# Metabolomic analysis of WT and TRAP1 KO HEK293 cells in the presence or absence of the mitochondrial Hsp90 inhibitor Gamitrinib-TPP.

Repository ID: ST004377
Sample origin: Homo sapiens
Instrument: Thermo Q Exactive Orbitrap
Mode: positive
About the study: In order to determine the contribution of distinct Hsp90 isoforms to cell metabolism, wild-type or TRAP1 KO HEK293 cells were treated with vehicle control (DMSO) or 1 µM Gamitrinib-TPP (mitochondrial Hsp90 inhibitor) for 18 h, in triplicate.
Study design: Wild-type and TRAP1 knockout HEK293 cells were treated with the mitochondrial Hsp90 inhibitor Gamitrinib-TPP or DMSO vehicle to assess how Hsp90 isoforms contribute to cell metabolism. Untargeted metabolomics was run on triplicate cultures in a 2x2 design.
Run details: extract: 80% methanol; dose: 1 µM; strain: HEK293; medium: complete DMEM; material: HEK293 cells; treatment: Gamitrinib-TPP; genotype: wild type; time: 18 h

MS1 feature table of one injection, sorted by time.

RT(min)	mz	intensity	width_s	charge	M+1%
0.28	152.071	3.8e4	11	-	-
0.83	152.071	4.3e4	76	-	-
1.19	242.223	4.5e4	35	-	-
1.36	114.128	3.4e4	31	-	-
1.54	129.041	1.8e4	13	-	-
1.61	647.459	1.9e4	16	-	-
1.77	161.107	1.7e4	32	-	-
1.85	160.901	1.6e4	55	-	-
1.94	621.310	3.4e4	9	-	-
1.94	934.639	1.7e4	9	-	-
1.96	680.480	2.7e5	13	1	47
1.96	600.395	1.7e5	13	1	37
1.96	663.453	1.6e5	13	1	51
1.96	638.337	1.2e5	10	1	33
1.96	103.075	6.8e4	5	-	-
1.96	654.332	6.7e4	10	1	34
1.96	420.332	4.9e4	11	-	-
1.96	684.203	4.8e4	9	1	57
1.96	758.222	3.8e4	11	1	71
1.96	570.385	2.7e4	7	-	-
1.96	531.274	2.4e4	9	-	-
1.98	472.348	1.2e5	12	1	30
1.98	644.421	1.0e5	13	1	32
1.98	630.406	1.0e5	12	1	33
1.98	512.343	8.0e4	11	1	34
1.98	452.321	7.0e4	11	-	-
1.98	658.437	6.3e4	10	1	31
1.98	614.410	5.3e4	13	-	-
1.98	688.447	3.7e4	11	-	-
1.98	101.095	3.5e4	5	-	-
1.98	548.301	3.4e4	13	-	-
1.98	702.462	3.2e4	9	-	-
1.98	685.435	2.4e4	8	-	-
1.98	424.363	2.2e4	21	-	-
1.98	223.058	1.9e4	46	-	-
1.98	708.489	1.8e4	5	-	-
2.01	586.379	2.3e5	12	1	33
2.01	556.369	2.2e5	10	1	28
2.01	454.301	1.5e5	11	1	27
2.01	375.214	1.5e5	12	1	24
